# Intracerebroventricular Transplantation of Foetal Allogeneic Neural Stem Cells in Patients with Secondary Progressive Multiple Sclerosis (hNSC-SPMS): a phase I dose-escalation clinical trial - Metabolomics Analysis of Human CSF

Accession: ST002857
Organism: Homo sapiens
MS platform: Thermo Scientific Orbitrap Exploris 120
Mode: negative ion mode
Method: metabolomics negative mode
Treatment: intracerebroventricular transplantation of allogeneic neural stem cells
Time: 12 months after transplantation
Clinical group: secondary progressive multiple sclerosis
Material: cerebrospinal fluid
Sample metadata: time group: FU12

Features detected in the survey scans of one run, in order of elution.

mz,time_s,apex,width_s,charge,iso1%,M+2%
211.084,106,2.6e5,1,-,-,-
220.996,106,7.0e4,4,-,-,-
220.960,106,2.0e5,33,-,-,-
151.043,106,1.8e5,2,-,-,-
91.022,106,1.3e5,13,-,-,-
212.002,107,2.6e5,1,-,-,-
271.070,107,1.5e5,1,-,-,-
126.905,107,1.4e5,23,-,-,-
345.094,107,1.2e5,1,-,-,-
221.958,107,2.9e5,46,-,-,-
85.030,107,1.9e5,1,-,-,-
177.968,107,3.8e5,45,-,-,-
176.950,107,6.8e4,10,-,-,-
178.051,107,6.4e4,2,-,-,-
236.971,107,8.1e5,48,1,6,13
157.087,107,5.1e5,2,1,7,-
224.062,107,4.1e5,1,-,-,-
83.025,107,2.6e5,2,-,-,-
261.134,107,2.5e5,1,-,-,-
180.055,107,2.4e5,1,-,-,-
261.061,107,2.3e5,1,-,-,-
247.045,107,1.5e5,1,-,-,-
264.035,107,1.2e5,1,-,-,-
163.840,107,1.1e5,3,-,-,-
165.837,107,1.1e5,2,-,-,-
101.061,107,9.5e4,46,-,-,-
164.034,107,8.9e4,1,-,-,-
222.956,107,7.7e4,41,-,-,-
221.121,108,2.6e5,1,-,-,-
225.070,108,1.8e5,1,-,-,-
207.012,108,1.7e5,1,-,-,-
227.041,108,1.7e5,1,-,-,-
174.955,108,1.7e5,44,-,-,-
171.048,108,1.2e5,2,-,-,-
106.041,108,1.1e5,4,-,-,-
178.067,108,3.4e5,1,-,-,-
213.026,108,2.8e5,1,-,-,-
149.010,108,2.5e5,1,-,-,-
168.020,108,1.9e5,1,-,-,-
539.250,108,1.2e5,1,-,-,-
191.056,108,6.3e4,2,-,-,-
182.010,108,6.2e4,1,-,-,-
168.989,108,9.3e5,1,-,-,-
212.979,108,4.6e5,1,-,-,-
159.103,108,4.1e5,1,-,-,-
215.129,108,2.7e5,1,-,-,-
169.087,108,1.5e5,1,-,-,-
263.628,108,1.3e5,1,-,-,-
183.005,108,1.1e5,1,-,-,-
255.124,108,9.0e4,2,-,-,-
124.040,108,8.1e4,23,-,-,-
151.051,108,7.2e4,1,-,-,-
183.103,108,3.9e5,1,1,9,-
185.075,108,2.9e5,1,-,-,-
165.056,108,1.7e5,1,-,-,-
287.150,108,1.2e5,1,-,-,-
275.150,108,6.8e4,2,-,-,-
221.082,109,1.1e6,1,-,-,-
255.631,109,6.0e5,1,-,-,-
214.145,109,3.9e5,1,-,-,-
192.083,109,2.9e5,1,-,-,-
203.129,109,8.7e4,2,-,-,-
213.113,109,8.0e4,3,-,-,-
417.213,109,1.7e5,1,-,-,-
257.139,109,1.1e5,5,-,-,-
162.020,109,9.8e4,1,-,-,-
236.096,109,5.4e5,1,-,-,-
241.073,109,5.1e5,1,2,32,-
301.166,109,4.1e5,1,-,-,-
245.139,109,2.5e5,1,-,-,-
205.072,109,1.4e5,1,-,-,-
269.140,109,1.1e5,2,-,-,-
239.129,109,1.0e5,2,-,-,-
225.008,110,1.3e6,1,-,-,-
253.145,110,7.0e5,1,-,-,-
148.040,110,5.6e5,1,-,-,-
278.995,110,3.2e5,1,-,-,-
173.118,110,3.0e5,2,-,-,-
359.171,110,1.7e5,1,-,-,-
431.229,110,7.3e5,1,-,-,-
229.145,110,5.2e5,1,1,13,-
497.167,110,4.9e5,1,-,-,-
249.078,110,3.9e5,1,-,-,-
149.061,110,3.1e5,1,-,-,-
115.076,110,2.8e5,3,-,-,-
519.149,110,1.4e5,1,-,-,-
289.166,110,8.6e4,1,-,-,-
228.161,110,8.6e5,1,-,-,-
255.088,110,5.7e5,1,-,-,-
162.046,110,3.7e5,1,-,-,-
180.056,110,3.3e5,1,-,-,-
163.025,110,2.1e5,1,-,-,-
241.145,110,2.1e5,2,-,-,-
157.069,110,1.4e5,3,-,-,-
207.103,110,1.1e5,1,-,-,-
215.033,110,1.0e5,1,-,-,-
207.051,110,9.4e4,2,-,-,-
235.101,110,8.6e4,3,-,-,-
197.118,110,7.4e4,5,-,-,-
146.035,110,6.9e4,10,-,-,-
159.030,110,6.7e4,1,-,-,-
185.082,110,1.4e5,4,-,-,-
303.145,110,1.3e5,2,-,-,-
219.088,110,1.0e5,1,-,-,-
143.071,110,8.7e4,16,-,-,-
209.082,111,9.4e4,3,-,-,-
159.939,111,7.8e4,14,-,-,-
213.026,111,1.3e6,1,-,-,-
167.020,111,9.3e5,1,-,-,-
285.134,111,9.0e5,2,1,15,-
228.041,111,3.9e5,1,-,-,-
229.038,111,2.8e5,1,-,-,-
369.174,111,2.4e5,1,-,-,-
91.022,111,1.7e5,4,-,-,-
87.009,111,1.7e5,24,-,-,-
214.025,111,1.4e5,1,-,-,-
93.021,111,1.3e5,21,-,-,-
237.044,111,1.3e5,2,-,-,-
94.981,111,1.3e5,2,-,-,-
375.275,111,8.4e4,7,-,-,-
331.140,111,7.4e4,4,-,-,-
259.155,111,7.3e4,4,-,-,-
271.119,111,6.3e4,5,-,-,-
269.103,111,6.2e4,4,-,-,-
243.160,111,1.3e6,1,-,-,-
162.056,111,1.2e6,1,1,9,-
507.224,111,5.2e5,1,-,-,-
253.108,111,2.0e5,1,-,-,-
175.080,111,1.8e5,4,-,-,-
211.061,111,1.7e5,1,-,-,-
177.095,111,7.7e4,2,-,-,-
222.070,111,6.8e4,6,-,-,-
225.124,111,2.4e5,1,-,-,-
249.153,111,1.9e5,1,-,-,-
321.068,111,1.1e5,6,-,-,-
255.160,111,1.0e5,4,-,-,-
357.014,111,7.8e4,4,-,-,-
367.032,111,7.6e4,5,-,-,-
231.088,111,6.3e4,1,-,-,-
91.022,112,1.6e5,1,-,-,-
281.088,112,1.5e5,6,-,-,-
201.113,112,1.4e5,1,-,-,-
263.060,112,1.2e5,2,-,-,-
307.053,112,7.5e4,4,-,-,-
163.076,112,7.4e4,2,-,-,-
343.125,112,6.5e4,5,-,-,-
185.118,112,8.9e5,1,1,11,-
175.062,112,6.4e5,1,-,-,-
286.087,112,4.6e5,5,-,-,-
353.032,112,2.1e5,4,1,20,41
241.108,112,1.1e5,2,-,-,-
381.047,112,9.2e4,4,-,-,-
363.060,112,8.8e4,2,-,-,-
223.101,112,8.3e4,3,-,-,-
267.160,112,7.4e4,2,-,-,-
342.001,112,6.6e4,4,-,-,-
343.140,112,6.3e4,4,-,-,-
377.022,112,2.1e5,4,-,-,-
345.050,112,2.1e5,9,-,-,-
301.102,112,2.0e5,5,-,-,-
297.134,112,1.5e5,1,-,-,-
355.018,112,1.1e5,6,-,-,-
357.156,112,1.1e5,2,-,-,-
356.016,112,1.0e5,5,-,-,-
136.863,112,8.8e4,2,-,-,-
377.076,112,7.5e4,4,-,-,-
122.025,112,7.0e4,11,-,-,-
251.129,112,6.4e4,3,-,-,-
221.067,112,8.5e5,6,-,-,-
207.106,112,7.7e5,3,-,-,-
201.150,112,3.0e5,2,-,-,-
302.073,112,3.0e5,6,-,-,-
300.044,112,2.9e5,4,-,-,-
321.081,112,2.4e5,6,-,-,-
182.035,112,1.6e5,1,-,-,-
291.145,112,8.9e4,2,-,-,-
329.109,112,7.2e4,4,-,-,-
249.117,112,6.9e4,1,-,-,-
443.141,113,5.7e5,6,-,-,-
339.003,113,4.3e5,5,-,-,-
287.080,113,4.0e5,6,-,-,-
149.010,113,3.5e5,1,-,-,-
507.122,113,2.1e5,8,-,-,-
194.906,113,2.0e5,8,-,-,-
300.102,113,7.2e5,6,-,-,-
301.096,113,6.5e5,6,-,-,-
286.083,113,5.9e5,6,1,21,-
121.030,113,3.3e5,5,-,-,-
101.024,113,3.1e5,2,-,-,-
187.010,113,2.6e5,3,-,-,-
315.137,113,2.2e5,1,-,-,-
267.073,113,2.1e5,6,-,-,-
283.155,113,1.2e5,2,-,-,-
279.048,113,9.7e4,6,-,-,-
339.163,113,8.4e4,2,-,-,-
99.045,113,8.4e4,8,-,-,-
277.075,113,8.0e4,2,-,-,-
257.176,113,7.5e4,6,-,-,-
269.140,113,7.3e4,2,-,-,-
82.954,113,6.7e4,7,-,-,-
